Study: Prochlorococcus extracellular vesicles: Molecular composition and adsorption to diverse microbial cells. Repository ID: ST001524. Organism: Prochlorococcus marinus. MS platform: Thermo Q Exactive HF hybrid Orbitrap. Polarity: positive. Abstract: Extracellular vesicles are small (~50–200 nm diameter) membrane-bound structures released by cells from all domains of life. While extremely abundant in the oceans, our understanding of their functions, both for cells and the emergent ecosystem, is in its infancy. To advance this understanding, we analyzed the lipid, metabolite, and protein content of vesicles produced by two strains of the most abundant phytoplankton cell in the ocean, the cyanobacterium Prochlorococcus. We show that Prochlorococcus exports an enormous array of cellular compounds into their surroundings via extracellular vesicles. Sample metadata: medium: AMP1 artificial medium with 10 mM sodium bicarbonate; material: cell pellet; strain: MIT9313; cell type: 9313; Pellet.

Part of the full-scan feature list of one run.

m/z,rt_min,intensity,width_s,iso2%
191.066,13.45,1.4e5,13,-
222.058,13.47,1.1e5,96,-
84.012,13.47,7.3e4,111,-
94.546,13.48,1.9e5,23,-
120.973,13.48,9.7e4,83,-
584.089,13.48,9.6e4,10,-
350.017,13.48,8.9e4,78,-
324.033,13.48,7.8e4,22,-
126.041,13.50,1.0e5,112,-
282.014,13.50,8.2e4,8,-
124.004,13.50,6.7e4,91,-
439.995,13.51,8.6e4,87,-
455.962,13.51,6.8e4,57,-
236.953,13.53,1.5e5,51,-
352.980,13.53,1.1e5,57,-
456.959,13.53,7.7e4,53,-
391.094,13.53,7.4e4,115,-
303.959,13.53,6.7e4,51,-
221.023,13.55,5.2e5,82,-
314.997,13.55,1.8e5,96,-
195.974,13.55,7.1e4,77,-
241.019,13.56,4.6e5,81,-
240.022,13.56,4.1e5,86,-
239.985,13.56,2.6e5,54,-
97.992,13.56,2.5e5,115,-
219.989,13.56,2.0e5,54,-
193.063,13.56,1.7e5,117,-
437.997,13.56,1.6e5,88,-
498.951,13.56,1.1e5,56,-
270.011,13.56,1.0e5,93,-
405.009,13.56,9.4e4,14,-
276.155,13.56,8.8e4,11,-
365.060,13.56,8.1e4,15,-
295.978,13.56,7.0e4,52,-
143.048,13.61,3.1e5,123,-
253.965,13.61,1.1e5,50,-
150.077,13.61,6.9e4,108,-
231.983,13.62,2.4e5,81,-
454.961,13.62,1.3e5,55,-
189.135,13.62,7.2e4,31,-
167.068,13.64,3.9e5,236,-
227.018,13.64,2.5e5,96,-
238.988,13.64,2.5e5,55,-
142.054,13.64,8.5e4,113,-
410.971,13.64,7.7e4,53,-
143.011,13.64,7.2e4,109,-
200.042,13.65,5.1e5,95,-
223.021,13.65,1.5e5,84,-
140.021,13.65,1.2e5,115,-
160.035,13.65,9.1e4,8,-
500.949,13.65,7.5e4,80,-
179.997,13.65,6.7e4,82,-
237.987,13.67,6.3e5,57,-
242.020,13.67,1.3e5,57,-
271.008,13.67,1.2e5,80,-
394.007,13.67,1.1e5,82,-
157.028,13.67,6.9e4,105,-
269.011,13.69,3.6e5,97,-
193.057,13.69,1.8e5,120,-
155.982,13.69,1.0e5,87,-
438.998,13.69,9.2e4,56,-
233.980,13.69,8.0e4,58,-
237.001,13.69,7.6e4,57,-
165.030,13.69,7.6e4,94,-
225.021,13.70,7.4e5,96,-
313.000,13.70,6.4e5,95,-
201.039,13.70,5.5e5,97,9
142.052,13.70,2.5e5,113,-
500.139,13.70,2.4e5,9,-
223.987,13.70,1.2e5,86,-
219.005,13.70,1.1e5,17,-
183.073,13.70,9.3e4,38,-
273.037,13.70,8.8e4,16,-
267.976,13.70,7.2e4,79,-
140.004,13.72,1.4e5,96,-
208.039,13.72,1.3e5,111,-
183.078,13.72,1.2e5,115,-
152.039,13.72,9.6e4,114,-
354.043,13.72,9.0e4,18,-
240.986,13.72,8.2e4,47,-
150.051,13.78,1.1e5,122,-
157.170,13.80,2.5e5,28,-
538.128,13.80,1.9e5,9,-
528.354,13.80,8.8e4,115,-
125.045,13.81,1.2e5,114,-
282.101,13.83,1.3e5,23,-
255.046,13.83,1.3e5,23,-
105.066,13.83,8.7e4,91,-
240.108,13.84,1.1e5,15,-
155.093,13.84,8.5e4,91,-
119.082,13.92,5.9e5,5,-
282.970,13.92,2.8e5,9,26
166.046,13.92,2.5e5,115,-
473.964,13.92,1.3e5,9,-
340.960,13.92,1.0e5,8,-
341.994,13.92,9.5e4,9,-
207.073,13.92,7.4e4,107,-
223.945,13.92,7.3e4,9,-
224.979,13.94,4.0e5,10,-
327.994,13.94,1.5e5,9,-
